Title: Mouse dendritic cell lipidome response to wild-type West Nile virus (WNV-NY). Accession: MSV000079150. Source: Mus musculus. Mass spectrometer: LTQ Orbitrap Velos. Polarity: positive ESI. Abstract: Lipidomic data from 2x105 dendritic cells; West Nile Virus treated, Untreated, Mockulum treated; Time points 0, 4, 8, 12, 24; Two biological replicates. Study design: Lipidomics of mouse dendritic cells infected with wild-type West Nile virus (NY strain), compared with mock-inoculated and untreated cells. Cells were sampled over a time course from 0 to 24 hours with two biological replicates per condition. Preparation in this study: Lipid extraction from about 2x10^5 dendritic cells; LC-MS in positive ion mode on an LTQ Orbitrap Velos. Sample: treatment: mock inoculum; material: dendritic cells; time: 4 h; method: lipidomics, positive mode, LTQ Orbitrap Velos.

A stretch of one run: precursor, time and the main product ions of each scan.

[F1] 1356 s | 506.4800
489.9565 / 4%, 489.2632 / 100%
488.3168 / 16%, 478.4721 / 3%
475.1705 / 5%, 461.1700 / 19%
393.2768 / 20%, 279.1957 / 15%
278.2046 / 13%, 262.2119 / 3%

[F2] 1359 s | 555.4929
546.9940 / 8%, 538.4974 / 45%
537.3330 / 26%, 514.4186 / 27%
511.3234 / 6%, 499.2311 / 44%
495.3997 / 14%, 483.4813 / 9%
481.3357 / 10%, 480.2357 / 6%
479.1269 / 6%, 447.2951 / 6%
349.0504 / 7%, 329.1302 / 9%
328.1727 / 100%, 327.1820 / 14%
278.2146 / 35%, 177.1678 / 6%

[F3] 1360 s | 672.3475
655.5992 / 100%, 654.4921 / 40%
650.2385 / 10%, 644.7900 / 8%
637.2030 / 36%, 626.3564 / 9%
625.6151 / 9%, 619.4786 / 6%
616.4007 / 18%, 614.3578 / 8%
611.3386 / 7%, 608.4616 / 7%
589.1046 / 6%, 576.9406 / 28%
533.8282 / 10%, 445.3371 / 45%
444.2300 / 13%, 395.3192 / 12%

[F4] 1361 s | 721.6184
494.3918 / 70%, 303.1866 / 16%
285.1758 / 100%, 267.1652 / 42%

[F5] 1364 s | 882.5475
873.4900 / 28%, 866.3091 / 29%
865.5234 / 36%, 864.6964 / 72%
856.3170 / 31%, 828.7968 / 23%
826.1226 / 35%, 815.8707 / 21%
792.7712 / 30%, 769.8164 / 25%
743.9757 / 32%, 655.3693 / 100%
654.4996 / 90%, 647.0327 / 25%
639.4186 / 20%, 593.5194 / 26%
531.5643 / 34%, 334.1786 / 23%

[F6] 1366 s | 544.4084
544.4081 / 91%, 334.2079 / 27%
317.1339 / 7%, 316.1973 / 100%
314.1260 / 5%, 313.1221 / 3%
285.1758 / 11%, 267.1652 / 5%

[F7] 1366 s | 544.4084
488.2541 / 7%, 317.1324 / 12%
316.1803 / 100%, 314.1472 / 4%

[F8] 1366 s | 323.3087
318.1616 / 18%, 305.2863 / 5%
300.1515 / 100%, 288.2716 / 5%
282.1408 / 58%, 263.7425 / 4%
163.0916 / 5%, 146.1910 / 6%
109.1029 / 10%, 108.1420 / 4%
95.0862 / 6%

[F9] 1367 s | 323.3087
306.3333 / 4%, 305.2654 / 34%
287.3104 / 9%, 282.1124 / 100%
278.1731 / 20%, 269.1846 / 23%
267.2945 / 3%, 183.1397 / 3%

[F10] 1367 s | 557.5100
540.4514 / 100%, 539.3652 / 35%
522.4165 / 8%, 521.3171 / 5%
513.2816 / 8%, 512.4980 / 8%
501.2927 / 12%, 497.4130 / 9%
420.6752 / 6%, 418.7868 / 20%
416.3864 / 29%, 415.4724 / 6%
372.3390 / 55%, 371.2997 / 28%
330.1048 / 23%, 329.0836 / 36%
279.3097 / 5%, 278.2245 / 14%

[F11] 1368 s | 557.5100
548.7958 / 11%, 540.4629 / 100%
539.3759 / 38%, 522.5775 / 15%
521.3879 / 10%, 512.3302 / 9%
502.3402 / 7%, 501.2418 / 14%
499.1844 / 11%, 497.3679 / 9%
416.2886 / 32%, 386.4023 / 8%
372.2597 / 68%, 371.2670 / 47%
330.2847 / 38%, 329.2735 / 24%
280.3009 / 8%, 278.2440 / 7%

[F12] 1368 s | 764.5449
764.5530 / 6%, 487.3030 / 10%
431.2379 / 52%, 375.1748 / 100%
319.1116 / 9%

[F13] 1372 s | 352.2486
350.2213 / 21%, 335.2602 / 19%
334.2781 / 15%, 316.1622 / 6%
306.2144 / 71%, 238.1256 / 6%
211.0796 / 3%, 210.0650 / 46%
194.0724 / 100%, 193.0621 / 40%
192.1678 / 9%, 166.1512 / 10%
165.0707 / 51%, 164.0946 / 10%
149.9933 / 6%, 81.0999 / 5%

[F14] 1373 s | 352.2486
350.3304 / 21%, 335.3170 / 11%
334.2762 / 14%, 306.2865 / 68%
278.2781 / 3%, 238.0891 / 8%
211.1664 / 4%, 210.1230 / 53%
194.0974 / 100%, 193.0943 / 42%
192.0827 / 8%, 166.0767 / 13%
165.1045 / 60%, 164.0652 / 11%
150.1491 / 5%, 81.0692 / 5%

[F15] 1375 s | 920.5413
911.4900 / 13%, 903.6395 / 33%
902.5015 / 12%, 876.5281 / 11%
837.3052 / 11%, 835.5631 / 9%
820.5083 / 11%, 800.5151 / 11%
774.4670 / 12%, 693.3680 / 100%
643.3452 / 16%, 590.6163 / 15%
544.0810 / 13%, 531.3318 / 9%
441.4443 / 9%, 434.2788 / 11%
300.3195 / 9%, 230.9119 / 10%

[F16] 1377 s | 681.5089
673.0759 / 66%, 665.1719 / 26%
663.9584 / 21%, 663.3238 / 100%
662.2549 / 13%, 638.3524 / 19%
625.2158 / 33%, 622.0753 / 53%
607.3726 / 19%, 604.4584 / 14%
585.3576 / 12%, 536.9799 / 24%
453.3246 / 25%, 371.3242 / 14%
352.3123 / 26%, 284.1144 / 15%
195.0276 / 60%, 193.1855 / 15%

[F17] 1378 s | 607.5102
598.9523 / 45%, 591.5214 / 42%
590.3834 / 75%, 589.3940 / 91%
563.2445 / 27%, 552.2389 / 29%
551.2981 / 100%, 550.4944 / 32%
495.2401 / 66%, 463.4290 / 19%
390.2589 / 21%, 337.2319 / 50%
336.2529 / 24%, 335.2288 / 21%
330.3213 / 22%, 280.1905 / 23%
279.1078 / 24%, 272.1916 / 32%

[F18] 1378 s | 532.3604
487.3008 / 5%, 431.2377 / 32%
375.1749 / 100%, 319.1117 / 12%

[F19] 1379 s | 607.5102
598.4899 / 11%, 590.4604 / 46%
589.5444 / 100%, 572.3459 / 17%
571.5433 / 20%, 563.3168 / 14%
551.3268 / 89%, 549.5401 / 20%
547.4263 / 16%, 495.3011 / 20%
494.1639 / 13%, 462.4242 / 11%
413.3370 / 34%, 379.2855 / 22%
337.3714 / 22%, 336.1824 / 24%
335.1895 / 24%, 272.1355 / 13%

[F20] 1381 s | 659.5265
642.6321 / 100%, 641.4190 / 51%
636.8792 / 15%, 604.3865 / 15%
596.7800 / 14%, 583.5933 / 18%
517.4043 / 29%, 500.4182 / 19%
488.2649 / 45%, 479.2822 / 14%
459.2228 / 16%, 451.3504 / 15%
382.1191 / 17%, 375.3141 / 51%
346.3506 / 22%, 330.2727 / 17%
262.2050 / 19%, 172.2079 / 48%

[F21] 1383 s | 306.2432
289.2084 / 84%, 288.1973 / 100%
278.2849 / 11%, 274.1958 / 14%
271.2789 / 19%, 262.2963 / 13%
250.2097 / 16%, 249.1484 / 14%
246.1890 / 24%, 220.0224 / 10%
208.1695 / 14%, 198.1424 / 18%
194.0962 / 28%, 192.2242 / 12%
184.2262 / 15%, 182.1777 / 11%
171.1847 / 10%, 164.2094 / 12%

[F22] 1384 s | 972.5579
970.4713 / 61%, 959.4672 / 72%
955.7831 / 53%, 952.3776 / 40%
950.6541 / 82%, 945.4713 / 100%
921.6721 / 40%, 916.5656 / 70%
901.9856 / 67%, 813.2942 / 58%
775.5422 / 97%, 709.5093 / 49%
656.2079 / 79%, 643.3209 / 97%
624.4627 / 41%, 597.0339 / 60%
472.3239 / 70%, 468.8749 / 56%

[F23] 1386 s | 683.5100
668.5314 / 14%, 666.5798 / 17%
665.4845 / 65%, 651.5492 / 13%
638.4377 / 76%, 627.3505 / 17%
625.6208 / 13%, 623.2918 / 41%
545.4738 / 20%, 523.9052 / 21%
522.6850 / 17%, 495.5219 / 18%
445.3426 / 15%, 429.1552 / 100%
404.4876 / 13%, 355.1792 / 30%
341.0351 / 25%, 295.2260 / 20%

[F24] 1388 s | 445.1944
429.1397 / 8%, 389.1468 / 100%
353.2106 / 7%, 335.1768 / 73%
333.0651 / 17%, 279.1096 / 14%
271.1919 / 38%, 243.1574 / 4%
241.1936 / 28%, 223.0110 / 4%
215.1164 / 14%, 159.1336 / 5%

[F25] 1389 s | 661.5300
653.5370 / 44%, 645.5115 / 30%
644.4705 / 58%, 643.6253 / 100%
642.9739 / 46%, 629.4747 / 50%
626.3613 / 30%, 617.4073 / 47%
605.2589 / 42%, 603.6587 / 33%
563.3751 / 37%, 561.3336 / 22%
501.4217 / 29%, 475.2615 / 27%
425.4149 / 22%, 375.6880 / 25%
350.1787 / 29%, 217.0242 / 54%

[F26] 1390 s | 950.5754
950.5851 / 55%, 933.1005 / 25%
886.7085 / 100%, 851.6398 / 17%
836.6099 / 19%, 755.5544 / 19%
653.4622 / 22%, 522.7211 / 20%
465.4407 / 22%, 463.5128 / 24%
407.2365 / 40%, 405.4057 / 23%
349.2647 / 34%, 347.1982 / 34%
291.2120 / 72%, 289.1203 / 31%
271.1192 / 72%, 233.2147 / 35%

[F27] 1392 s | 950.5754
932.3436 / 25%, 886.9103 / 93%
697.7990 / 54%, 657.7548 / 24%
525.1854 / 25%, 523.5625 / 34%
465.4890 / 23%, 463.3979 / 36%
407.2956 / 47%, 405.3847 / 57%
349.0842 / 67%, 347.1855 / 100%
328.9485 / 26%, 291.2067 / 45%
289.1954 / 46%, 271.1611 / 45%
233.2191 / 80%, 230.9444 / 22%

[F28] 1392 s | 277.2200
260.2174 / 15%, 259.1968 / 31%
242.2215 / 3%, 241.2117 / 6%
231.1802 / 4%, 221.1792 / 4%
207.1110 / 17%, 179.1297 / 8%
165.1069 / 100%, 155.0670 / 7%
151.1761 / 3%, 147.1355 / 5%
113.0410 / 4%, 109.0581 / 4%
95.0624 / 5%

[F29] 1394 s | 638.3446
582.2505 / 100%, 581.2471 / 14%
526.1869 / 26%, 525.1838 / 10%
394.0929 / 8%, 393.0895 / 10%
337.0258 / 4%

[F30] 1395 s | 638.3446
621.3722 / 16%, 620.5761 / 3%
583.2403 / 6%, 582.2894 / 100%
581.2976 / 14%, 526.3312 / 3%

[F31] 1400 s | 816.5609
800.1681 / 71%, 799.1294 / 100%
798.2754 / 89%, 731.4442 / 22%
678.9429 / 20%, 640.3453 / 20%
631.7285 / 50%, 567.4812 / 40%
566.4607 / 31%, 531.4924 / 24%
442.0856 / 39%, 441.2290 / 33%
439.9811 / 55%, 415.2845 / 20%
342.0573 / 23%, 340.0272 / 20%
309.3843 / 38%, 195.0509 / 54%

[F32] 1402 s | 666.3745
621.3149 / 100%, 565.2524 / 17%
509.1890 / 38%, 453.1264 / 7%
433.1575 / 4%, 335.1797 / 11%
279.1165 / 9%, 271.2077 / 7%
223.0534 / 3%

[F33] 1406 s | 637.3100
637.3103 / 36%, 581.2475 / 100%
525.1839 / 20%, 393.0893 / 6%

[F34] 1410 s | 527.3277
510.9508 / 4%, 510.2323 / 100%
454.2537 / 53%, 453.4409 / 7%
398.1610 / 74%, 191.1309 / 68%
135.0555 / 4%

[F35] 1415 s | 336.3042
320.0537 / 4%, 319.2618 / 100%
318.2970 / 34%, 301.2716 / 21%
295.1618 / 6%, 294.2376 / 6%
291.2458 / 3%, 281.3348 / 4%
280.1395 / 9%, 272.2912 / 4%
230.2216 / 3%, 224.1425 / 3%
223.2077 / 6%

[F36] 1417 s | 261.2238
243.1613 / 100%, 233.1990 / 3%
187.1324 / 5%, 177.0617 / 5%
173.0641 / 6%, 163.0929 / 13%
161.0745 / 5%, 159.1403 / 4%
149.0854 / 12%, 147.0547 / 5%
145.0249 / 3%, 135.0269 / 10%
121.0630 / 6%

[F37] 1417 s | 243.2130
225.0861 / 5%, 215.1787 / 38%
201.1152 / 42%, 187.1103 / 94%
175.1630 / 15%, 173.0937 / 100%
163.1961 / 4%, 161.0951 / 44%
159.0980 / 52%, 149.0685 / 9%
147.0967 / 43%, 145.0115 / 34%
135.1071 / 16%, 133.0320 / 19%
131.0455 / 25%, 121.0847 / 14%
119.0814 / 11%, 109.0835 / 8%

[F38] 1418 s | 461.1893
433.8743 / 4%, 433.1661 / 100%
405.1480 / 11%, 335.1689 / 11%
271.1912 / 4%

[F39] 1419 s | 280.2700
263.1960 / 100%, 262.2123 / 16%
245.2021 / 39%, 244.1978 / 6%
165.1335 / 3%

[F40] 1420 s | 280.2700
263.2226 / 100%, 262.2511 / 17%
245.2103 / 43%, 244.2126 / 5%
184.1584 / 3%, 179.1412 / 4%
165.1392 / 4%

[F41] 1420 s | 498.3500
498.3504 / 35%, 480.3385 / 10%
186.0791 / 29%, 185.0783 / 42%
184.0748 / 100%, 105.1111 / 16%
104.1079 / 47%

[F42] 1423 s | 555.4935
539.5251 / 4%, 538.5952 / 100%
537.6666 / 26%, 527.3352 / 4%
521.3455 / 8%, 520.5116 / 10%
512.6860 / 5%, 510.4143 / 12%
503.4971 / 5%, 502.3748 / 4%
499.2815 / 39%, 481.4271 / 4%
454.2727 / 4%, 426.4297 / 6%
414.3617 / 4%, 409.4208 / 4%
332.2903 / 5%, 278.2453 / 36%

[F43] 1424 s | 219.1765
203.2067 / 13%, 202.1379 / 3%
201.1565 / 58%, 177.1414 / 14%
163.9147 / 5%, 163.0978 / 100%
159.1895 / 5%, 145.0976 / 5%
140.9563 / 34%, 137.0703 / 7%
123.1618 / 13%, 121.0538 / 27%
109.1340 / 12%, 107.0922 / 7%
57.0543 / 19%

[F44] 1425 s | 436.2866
419.3929 / 8%, 409.7404 / 7%
279.1289 / 19%, 278.0155 / 10%
270.1172 / 8%, 267.1724 / 8%
265.2538 / 50%, 247.2433 / 11%
197.0208 / 8%, 167.0018 / 42%
166.9669 / 7%, 157.8977 / 10%
155.0114 / 100%, 148.9914 / 15%
121.9293 / 8%, 109.1025 / 10%
98.9849 / 51%

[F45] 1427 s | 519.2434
460.2550 / 100%, 459.2510 / 27%
146.9828 / 7%, 105.1110 / 14%
104.1079 / 55%

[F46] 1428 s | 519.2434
510.8691 / 8%, 502.2214 / 49%
501.1435 / 59%, 490.4387 / 7%
488.3074 / 9%, 487.3470 / 6%
473.1158 / 7%, 463.2823 / 28%
462.2939 / 12%, 461.2252 / 8%
460.3470 / 100%, 459.2244 / 81%
451.2499 / 13%, 448.3768 / 6%
433.2904 / 6%, 432.2738 / 9%
354.2265 / 10%, 318.2284 / 7%

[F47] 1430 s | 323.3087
306.3591 / 16%, 305.2913 / 92%
291.2784 / 5%, 288.2106 / 6%
282.2065 / 35%, 281.2031 / 7%
278.2253 / 100%, 267.0917 / 18%
261.2744 / 13%, 222.1258 / 5%
211.0394 / 4%, 208.2281 / 4%
183.1542 / 4%, 171.1941 / 4%
167.0923 / 9%, 137.0715 / 5%
127.1128 / 4%, 123.1606 / 5%

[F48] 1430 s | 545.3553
536.2083 / 13%, 528.4614 / 11%
527.2959 / 29%, 513.2289 / 8%
503.4531 / 5%, 500.4373 / 6%
499.5780 / 6%, 489.3838 / 12%
487.4872 / 5%, 486.2596 / 100%
485.2477 / 15%, 447.2292 / 8%
406.3541 / 5%, 399.4261 / 4%
318.1642 / 7%, 317.2139 / 44%
316.1974 / 37%, 283.1541 / 4%

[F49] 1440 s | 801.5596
784.5071 / 26%, 783.8286 / 17%
782.3973 / 3%, 728.4032 / 10%
560.2375 / 4%, 219.0983 / 100%
203.0712 / 9%

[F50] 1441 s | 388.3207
388.3210 / 100%, 371.2957 / 4%
371.2341 / 5%, 332.1372 / 10%
311.7599 / 3%, 265.1245 / 5%
228.2903 / 4%, 208.9091 / 3%
133.0867 / 7%, 119.0866 / 12%

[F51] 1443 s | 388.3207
372.2004 / 5%, 371.2744 / 100%
370.4423 / 17%, 353.2760 / 10%
352.6556 / 4%, 343.3088 / 27%
341.3587 / 4%, 333.1983 / 6%
332.1727 / 29%, 331.2086 / 10%
329.2177 / 8%, 325.3170 / 10%
304.2605 / 7%, 265.2941 / 6%
263.2065 / 4%, 233.1757 / 4%
229.1825 / 5%, 215.0956 / 5%

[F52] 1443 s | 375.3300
319.1118 / 100%, 263.0489 / 23%

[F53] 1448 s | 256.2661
239.2942 / 37%, 238.2432 / 100%
228.2141 / 21%, 224.1804 / 43%
220.1934 / 30%, 215.2515 / 8%
214.1708 / 11%, 210.2276 / 19%
206.2003 / 10%, 200.2197 / 23%
199.1318 / 9%, 196.1505 / 19%
186.1674 / 13%, 168.1652 / 9%
142.1160 / 10%, 109.0460 / 8%
102.1314 / 14%, 83.0290 / 9%

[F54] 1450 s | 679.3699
679.3749 / 100%, 662.5692 / 43%
661.7335 / 58%, 661.1076 / 74%
621.5818 / 25%, 619.5163 / 17%
607.3730 / 13%, 597.4443 / 16%
595.4293 / 24%, 594.3627 / 19%
591.3081 / 18%, 451.0836 / 15%
368.7489 / 15%, 342.8051 / 12%
318.2338 / 22%, 266.9845 / 12%
226.0284 / 13%, 194.1861 / 43%

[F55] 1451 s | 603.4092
586.4156 / 5%, 585.4379 / 7%
545.3417 / 100%, 491.1696 / 14%

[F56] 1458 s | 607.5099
598.8925 / 21%, 596.2938 / 10%
591.3651 / 23%, 590.4117 / 39%
589.4582 / 55%, 551.3660 / 100%
550.2954 / 14%, 549.4944 / 18%
535.4701 / 8%, 533.2845 / 13%
495.4539 / 21%, 337.2198 / 13%
336.2603 / 19%, 335.1682 / 21%
299.7155 / 10%, 284.1758 / 12%
280.1547 / 15%, 272.2235 / 15%

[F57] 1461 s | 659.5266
651.5493 / 18%, 650.8123 / 37%
643.3712 / 11%, 642.5042 / 73%
641.4530 / 32%, 624.6306 / 16%
614.9051 / 13%, 612.5067 / 12%
601.3589 / 14%, 596.4637 / 14%
585.0182 / 14%, 583.6002 / 11%
500.4780 / 17%, 188.1443 / 58%
172.1138 / 100%, 171.1587 / 12%
155.1293 / 44%, 135.0775 / 11%

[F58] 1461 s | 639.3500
583.2620 / 59%, 527.2000 / 100%
471.1367 / 23%, 394.0930 / 3%
353.1904 / 69%, 315.1384 / 4%
297.1275 / 62%, 241.0644 / 35%
231.0797 / 4%, 165.0325 / 37%
147.1180 / 4%

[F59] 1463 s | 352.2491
335.2763 / 100%, 334.2779 / 53%
317.2803 / 15%, 310.2548 / 10%
306.2205 / 19%, 299.2798 / 5%
293.2886 / 4%, 280.2586 / 5%
279.3240 / 4%, 238.1753 / 5%
210.0026 / 6%, 194.0838 / 19%
193.1151 / 11%, 166.1096 / 3%
165.0740 / 16%

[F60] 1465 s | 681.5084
672.7373 / 26%, 669.8143 / 39%
664.6544 / 29%, 663.8356 / 100%
650.1174 / 17%, 637.8120 / 32%
636.2932 / 28%, 635.4627 / 19%
626.2934 / 27%, 611.3741 / 15%
600.4630 / 21%, 581.6237 / 25%
487.5275 / 18%, 467.3808 / 16%
446.0196 / 36%, 352.2349 / 21%
283.3010 / 25%, 195.0674 / 51%
